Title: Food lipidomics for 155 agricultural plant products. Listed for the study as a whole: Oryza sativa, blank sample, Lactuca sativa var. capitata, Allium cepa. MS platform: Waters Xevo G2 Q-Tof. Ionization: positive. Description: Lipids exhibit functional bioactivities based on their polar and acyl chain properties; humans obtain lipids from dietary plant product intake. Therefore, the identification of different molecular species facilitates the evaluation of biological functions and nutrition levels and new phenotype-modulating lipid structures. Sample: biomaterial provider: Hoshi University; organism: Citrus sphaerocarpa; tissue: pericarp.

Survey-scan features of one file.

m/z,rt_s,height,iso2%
782.554,411,5.0e2,-
700.650,411,4.7e2,-
241.205,411,4.4e2,-
688.505,411,3.8e2,-
673.639,411,4.4e2,-
1313.975,411,4.0e2,-
155.120,411,3.5e2,-
817.630,411,3.4e2,-
868.700,411,3.1e2,-
301.217,411,4.9e2,-
171.150,411,4.8e2,-
438.479,412,7.6e2,-
690.505,412,7.6e2,-
149.927,412,7.0e2,-
183.151,412,4.9e2,-
853.701,412,5.2e2,-
338.341,412,4.5e2,-
1312.999,412,3.4e2,-
874.746,412,3.1e2,-
630.571,413,8.4e2,-
779.667,413,3.5e2,-
814.679,413,6.0e2,-
874.759,413,5.1e2,-
139.126,413,4.2e2,-
1034.799,413,3.5e2,-
169.136,413,8.0e2,-
1440.987,413,5.6e2,-
875.752,413,4.1e2,-
479.518,413,3.8e2,-
907.261,413,3.5e2,-
854.729,414,5.4e2,-
884.728,414,3.8e2,-
397.374,414,3.4e2,-
696.638,414,3.2e2,-
589.526,414,1.0e3,-
454.485,414,4.0e2,-
629.561,414,4.0e2,-
780.679,414,3.1e2,-
864.628,414,9.2e2,-
571.505,414,5.3e2,-
128.106,414,3.2e2,-
590.547,414,3.1e2,-
149.023,414,7.8e2,-
723.614,414,7.8e2,-
392.281,414,7.1e2,-
688.496,414,3.8e2,-
572.493,414,3.5e2,-
661.621,414,3.4e2,-
715.521,414,3.1e2,-
740.650,415,1.2e3,-
169.134,415,7.8e2,-
188.959,415,6.4e2,-
199.167,415,5.8e2,-
864.646,415,6.7e2,-
723.635,415,5.4e2,-
780.546,415,3.2e2,-
410.387,415,3.3e2,-
190.963,415,3.2e2,-
199.173,415,3.2e2,-
838.690,415,7.4e2,-
183.149,415,7.2e2,-
850.687,415,4.5e2,-
834.763,415,3.7e2,-
820.759,415,3.1e2,-
690.505,416,8.4e2,-
125.108,416,4.8e2,-
111.089,416,4.5e2,-
543.494,416,7.6e2,-
571.520,416,3.1e2,-
833.772,416,4.8e2,-
812.701,416,3.9e2,-
756.543,416,5.9e2,-
758.583,416,4.4e2,-
839.736,416,3.2e2,-
782.575,417,4.4e2,-
129.104,417,3.8e2,-
338.335,417,4.6e2,-
871.583,417,9.2e2,-
407.372,417,3.2e2,-
779.639,417,4.0e2,-
139.118,417,3.7e2,-
1467.990,418,7.9e2,-
1467.020,418,4.9e2,-
301.216,418,4.3e2,-
171.147,418,3.7e2,-
879.712,418,3.5e2,-
838.682,418,7.3e2,-
615.545,418,7.0e2,-
880.717,418,3.8e2,-
190.950,418,3.7e2,-
155.116,418,3.6e2,-
170.130,418,1.2e3,-
425.380,418,5.0e2,-
762.680,418,4.5e2,-
720.628,418,4.0e2,-
697.478,418,3.4e2,-
439.351,418,3.4e2,-
407.363,418,3.3e2,-
1441.980,418,3.2e2,-
215.021,418,3.1e2,-
149.932,419,8.6e2,-
1468.029,419,5.4e2,-
167.035,419,4.8e2,-
657.586,419,4.0e2,-
760.587,419,3.1e2,-
878.706,419,5.5e2,-
734.647,419,3.5e2,-
391.287,419,9.5e2,-
847.285,419,7.1e2,-
409.380,419,5.9e2,-
714.510,419,5.2e2,-
158.154,419,3.4e2,-
871.555,419,1.2e3,-
849.284,419,5.1e2,-
129.102,419,3.2e2,-
688.491,419,3.2e2,-
1466.992,420,7.1e2,-
642.573,420,3.7e2,-
598.528,420,3.0e2,-
848.293,420,7.9e2,-
918.721,420,5.5e2,-
419.322,420,3.9e2,-
871.574,420,1.2e3,-
338.335,420,4.4e2,-
125.106,420,3.3e2,-
763.657,420,3.2e2,-
846.283,420,1.1e3,-
655.569,420,4.7e2,-
1466.960,421,5.4e2,-
118.090,421,3.2e2,-
338.342,421,5.2e2,-
724.683,421,3.9e2,-
142.123,421,3.8e2,-
656.601,421,7.7e2,-
188.958,421,6.3e2,-
801.753,421,3.1e2,-
190.963,421,5.7e2,-
762.653,421,3.1e2,-
788.682,422,6.3e2,-
129.102,422,5.2e2,-
889.713,422,4.4e2,-
137.110,422,4.0e2,-
872.568,423,7.4e2,-
219.172,423,4.4e2,-
1468.001,423,3.6e2,-
199.170,423,3.5e2,-
788.669,423,3.5e2,-
139.121,423,3.0e2,-
723.671,423,1.1e3,-
690.499,423,5.6e2,-
128.107,423,4.8e2,-
854.697,423,3.6e2,-
568.486,423,3.6e2,-
301.221,423,5.3e2,-
879.718,423,4.0e2,-
866.698,423,3.5e2,-
892.719,424,4.1e2,-
339.345,424,3.9e2,-
170.130,424,1.0e3,-
690.476,424,5.8e2,-
114.094,424,5.1e2,-
788.698,424,4.6e2,-
1138.939,424,4.6e2,-
1140.969,424,3.5e2,-
567.476,424,7.8e2,-
147.930,424,7.7e2,-
190.960,424,5.6e2,-
427.381,424,5.0e2,-
543.478,424,4.0e2,-
884.765,424,3.4e2,-
1096.922,424,8.0e2,-
823.736,424,5.4e2,-
750.675,424,3.4e2,-
871.575,425,1.1e3,-
1097.909,425,1.1e3,-
129.104,425,6.1e2,-
905.735,425,4.1e2,-
1167.961,425,3.8e2,-
890.750,425,5.5e2,-
853.717,425,4.0e2,-
728.633,425,3.5e2,-
865.709,425,1.3e3,-
147.933,425,7.9e2,-
125.109,425,3.6e2,-
894.733,425,3.5e2,-
713.649,425,3.5e2,-
757.556,425,3.1e2,-
888.769,425,9.1e2,-
865.723,425,8.6e2,-
170.133,426,8.6e2,-
151.120,426,5.5e2,-
865.781,426,3.4e2,-
602.553,426,1.2e3,-
864.762,426,8.6e2,-
338.342,426,4.2e2,-
876.768,426,3.7e2,-
392.294,426,3.3e2,-
561.510,426,3.3e2,-
1315.005,426,3.1e2,-
863.758,426,8.7e2,-
